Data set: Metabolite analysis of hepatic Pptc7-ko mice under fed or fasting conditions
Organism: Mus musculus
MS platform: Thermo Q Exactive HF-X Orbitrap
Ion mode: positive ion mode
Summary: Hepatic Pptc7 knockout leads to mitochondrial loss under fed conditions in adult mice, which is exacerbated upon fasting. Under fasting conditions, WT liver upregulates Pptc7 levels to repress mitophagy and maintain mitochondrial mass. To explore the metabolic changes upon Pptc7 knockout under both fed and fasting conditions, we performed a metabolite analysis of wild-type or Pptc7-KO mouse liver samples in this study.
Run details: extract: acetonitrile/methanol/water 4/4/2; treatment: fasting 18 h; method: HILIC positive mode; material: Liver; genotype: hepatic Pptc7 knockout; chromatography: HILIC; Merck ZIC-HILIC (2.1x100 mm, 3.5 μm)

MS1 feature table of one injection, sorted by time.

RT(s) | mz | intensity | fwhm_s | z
655 | 374.1287 | 7.4e5 | 4 | -
655 | 564.0501 | 5.5e5 | 4 | -
655 | 126.1026 | 4.9e5 | 5 | -
655 | 524.0568 | 3.1e5 | 4 | -
655 | 702.0705 | 2.8e5 | 3 | -
656 | 100.0872 | 2.7e6 | 7 | -
656 | 126.0219 | 2.2e6 | 8 | -
656 | 332.5612 | 1.1e6 | 5 | 2
656 | 284.1254 | 9.2e5 | 5 | -
656 | 132.0655 | 8.4e5 | 14 | -
656 | 168.0765 | 4.8e5 | 5 | -
656 | 120.0476 | 3.9e5 | 8 | -
656 | 248.1124 | 3.4e5 | 5 | -
656 | 171.0892 | 3.4e5 | 14 | -
657 | 88.0761 | 3.2e6 | 5 | -
657 | 101.0713 | 9.9e5 | 5 | -
657 | 276.1185 | 2.8e5 | 5 | -
657 | 160.1078 | 1.5e6 | 4 | -
657 | 298.0963 | 1.4e6 | 5 | 1
657 | 134.0811 | 1.4e6 | 10 | -
657 | 148.0966 | 1.1e6 | 10 | -
657 | 130.0862 | 9.6e5 | 8 | -
657 | 90.0918 | 5.4e5 | 23 | -
657 | 637.1347 | 5.1e5 | 3 | -
657 | 145.0606 | 4.9e5 | 5 | -
658 | 559.1575 | 1.4e6 | 6 | -
658 | 347.1558 | 7.0e5 | 4 | 2
658 | 392.1481 | 4.3e5 | 6 | -
658 | 260.0526 | 3.3e5 | 5 | -
658 | 250.0921 | 2.9e5 | 8 | -
658 | 346.4856 | 4.8e5 | 3 | -
658 | 351.0588 | 4.2e5 | 5 | -
659 | 717.1141 | 1.8e6 | 5 | 1
659 | 348.4918 | 1.2e6 | 3 | -
659 | 347.6429 | 8.6e5 | 3 | -
659 | 335.0728 | 6.1e5 | 5 | -
659 | 386.0259 | 4.8e5 | 6 | -
659 | 97.0288 | 4.0e5 | 5 | -
659 | 346.0546 | 2.7e5 | 5 | -
660 | 219.0972 | 3.4e6 | 6 | 1
660 | 203.1023 | 9.3e5 | 5 | -
660 | 288.2528 | 7.5e5 | 15 | 1
660 | 323.1441 | 6.3e5 | 5 | -
660 | 351.0959 | 4.5e5 | 3 | -
660 | 689.0645 | 4.4e5 | 5 | -
660 | 755.0988 | 4.3e5 | 5 | -
660 | 287.1342 | 3.9e5 | 4 | -
660 | 560.1606 | 3.6e5 | 5 | -
660 | 700.1745 | 3.3e5 | 2 | -
660 | 320.1320 | 3.0e5 | 3 | -
660 | 364.0648 | 2.9e5 | 6 | -
661 | 231.0683 | 6.6e5 | 5 | -
661 | 305.1448 | 6.5e5 | 4 | -
661 | 258.1090 | 6.3e5 | 9 | -
661 | 124.0869 | 3.2e6 | 5 | -
661 | 266.0879 | 2.7e6 | 7 | 1
661 | 164.0915 | 1.8e6 | 4 | 1
661 | 134.1174 | 1.2e6 | 15 | -
661 | 289.1501 | 1.2e6 | 4 | 1
661 | 401.2136 | 1.2e6 | 11 | 1
661 | 178.1069 | 9.6e5 | 11 | -
661 | 245.1241 | 7.4e5 | 4 | -
661 | 375.0934 | 5.0e5 | 2 | -
661 | 448.0287 | 4.7e5 | 2 | -
661 | 219.1336 | 4.3e5 | 5 | -
661 | 321.1397 | 3.6e5 | 3 | -
661 | 217.1292 | 3.5e5 | 4 | -
661 | 190.1071 | 3.3e5 | 7 | -
661 | 345.0702 | 3.1e5 | 5 | -
661 | 220.1175 | 2.9e5 | 5 | -
661 | 334.1683 | 2.7e5 | 2 | -
662 | 100.0873 | 3.0e6 | 6 | 1
662 | 106.0865 | 2.5e6 | 6 | 1
662 | 131.0814 | 2.3e6 | 6 | -
662 | 157.0606 | 2.1e6 | 9 | 1
662 | 76.0762 | 1.5e6 | 14 | -
662 | 262.1281 | 1.4e6 | 5 | 1
662 | 266.1229 | 7.3e5 | 4 | -
662 | 230.2475 | 6.8e5 | 13 | -
662 | 104.9926 | 5.7e5 | 5 | -
662 | 137.0587 | 5.4e5 | 7 | -
662 | 150.0581 | 5.2e5 | 3 | -
662 | 133.0317 | 4.9e5 | 3 | -
662 | 157.0740 | 4.7e5 | 3 | -
662 | 69.0453 | 4.2e5 | 5 | -
662 | 81.0452 | 4.1e5 | 105 | -
662 | 392.0334 | 3.8e5 | 6 | -
662 | 250.1280 | 3.7e5 | 5 | -
662 | 724.5061 | 3.7e5 | 3 | 1
662 | 120.0808 | 3.5e5 | 36 | -
662 | 146.0811 | 3.3e5 | 13 | -
662 | 360.1873 | 3.0e5 | 6 | -
662 | 152.0704 | 2.9e5 | 10 | -
662 | 347.1802 | 1.7e6 | 5 | 1
662 | 111.0555 | 1.7e6 | 5 | -
662 | 101.0713 | 8.5e5 | 4 | -
662 | 74.0606 | 5.7e5 | 16 | -
662 | 460.2685 | 3.9e5 | 4 | 1
662 | 213.1230 | 3.3e5 | 17 | -
662 | 229.1179 | 3.2e5 | 13 | -
663 | 306.1290 | 1.7e6 | 4 | 1
663 | 504.0241 | 1.5e6 | 5 | 1
663 | 263.1596 | 8.9e5 | 4 | -
663 | 345.1051 | 7.8e5 | 5 | -
663 | 186.0870 | 7.7e5 | 4 | -
663 | 346.2582 | 6.3e5 | 6 | 1
663 | 144.9820 | 5.7e5 | 5 | -
663 | 708.5104 | 5.5e5 | 5 | 1
663 | 108.0559 | 4.3e5 | 4 | -
663 | 233.1492 | 4.1e5 | 4 | -
663 | 292.1385 | 4.0e5 | 3 | -
663 | 468.0189 | 3.9e5 | 5 | -
663 | 394.1272 | 3.2e5 | 3 | -
663 | 415.2106 | 2.6e5 | 20 | -
664 | 332.1448 | 1.2e6 | 3 | -
664 | 176.0916 | 1.1e6 | 3 | -
664 | 993.2222 | 4.4e5 | 3 | 1
664 | 631.1485 | 2.7e6 | 3 | 1
664 | 112.0507 | 1.6e6 | 4 | -
664 | 347.1551 | 9.2e5 | 3 | -
664 | 324.1281 | 8.0e5 | 4 | -
665 | 346.1851 | 1.9e6 | 7 | -
665 | 824.5212 | 1.8e6 | 4 | 1
665 | 240.0528 | 9.9e5 | 5 | -
665 | 653.1304 | 7.7e5 | 3 | -
665 | 538.0824 | 7.5e5 | 3 | -
665 | 161.5713 | 6.7e5 | 4 | -
665 | 319.1133 | 5.4e5 | 2 | -
665 | 241.1541 | 5.2e5 | 62 | -
665 | 346.0397 | 5.0e5 | 3 | -
665 | 260.1126 | 4.5e5 | 5 | -
665 | 288.1436 | 3.7e5 | 8 | -
665 | 332.1697 | 3.5e6 | 11 | -
665 | 412.1626 | 2.6e6 | 6 | 1
665 | 162.2093 | 1.5e6 | 5 | -
665 | 332.2063 | 9.4e5 | 5 | -
665 | 382.1517 | 8.2e5 | 6 | -
665 | 367.0650 | 3.7e5 | 6 | -
665 | 143.9524 | 2.7e5 | 4 | -
666 | 752.4991 | 5.6e5 | 5 | 1
666 | 216.0628 | 5.5e5 | 4 | -
666 | 145.0623 | 4.0e5 | 3 | -
666 | 617.0986 | 3.1e5 | 6 | -
667 | 184.0578 | 2.8e6 | 5 | -
667 | 113.0711 | 2.7e6 | 5 | 1
667 | 163.0728 | 1.9e6 | 6 | -
667 | 376.1956 | 8.8e5 | 6 | -
667 | 333.7860 | 8.0e5 | 5 | -
667 | 334.5798 | 7.6e5 | 7 | -
667 | 200.1028 | 6.0e5 | 4 | -
667 | 115.0867 | 4.4e5 | 5 | -
667 | 133.0971 | 3.9e5 | 3 | -
667 | 303.8279 | 3.1e5 | 6 | -
667 | 70.0657 | 1.4e6 | 6 | -
667 | 145.0494 | 9.1e5 | 5 | -
667 | 206.0397 | 9.1e5 | 3 | -
667 | 361.0904 | 6.0e5 | 4 | -
667 | 177.0999 | 5.6e5 | 5 | -
667 | 165.0835 | 5.1e5 | 5 | -
667 | 114.0551 | 3.8e5 | 6 | -
667 | 162.5849 | 3.4e5 | 5 | -
667 | 347.1891 | 3.0e5 | 3 | -
667 | 99.0443 | 2.7e5 | 4 | -
668 | 303.1544 | 1.3e6 | 5 | -
668 | 214.0584 | 1.3e6 | 3 | -
668 | 100.0758 | 1.1e6 | 2 | -
668 | 72.0450 | 7.0e5 | 5 | -
668 | 162.5817 | 6.8e5 | 6 | -
668 | 161.5730 | 6.3e5 | 4 | -
668 | 191.0659 | 6.2e5 | 7 | -
668 | 241.0492 | 3.5e5 | 6 | -
668 | 245.1016 | 2.9e5 | 4 | -
668 | 335.6834 | 9.9e5 | 4 | -
668 | 332.6974 | 9.8e5 | 4 | -
668 | 276.1188 | 6.3e5 | 4 | -
668 | 305.4761 | 4.5e5 | 6 | -
668 | 302.8821 | 4.2e5 | 3 | -
668 | 111.0748 | 3.2e5 | 5 | -
669 | 486.1111 | 2.9e6 | 3 | -
669 | 136.0616 | 2.9e6 | 4 | -
669 | 100.0872 | 1.5e6 | 4 | -
669 | 347.0242 | 2.2e6 | 4 | -
669 | 173.0918 | 1.8e6 | 4 | -
669 | 250.1103 | 1.7e6 | 4 | -
669 | 444.0308 | 1.6e6 | 4 | -
669 | 590.0883 | 9.3e5 | 3 | -
669 | 342.0691 | 7.2e5 | 4 | -
669 | 810.1461 | 6.4e5 | 3 | -
669 | 369.0062 | 5.6e5 | 4 | -
669 | 116.1071 | 5.6e5 | 5 | -
669 | 229.1543 | 3.9e5 | 28 | -
669 | 693.0414 | 3.5e5 | 4 | -
669 | 708.5097 | 3.4e5 | 4 | -
670 | 671.0600 | 2.3e6 | 4 | 1
670 | 189.0866 | 1.9e6 | 4 | -
670 | 780.5314 | 1.5e6 | 4 | 1
670 | 198.0888 | 4.1e5 | 3 | -
670 | 213.0154 | 3.7e5 | 2 | -
670 | 271.1647 | 2.8e5 | 4 | -
671 | 97.0287 | 3.6e6 | 5 | 1
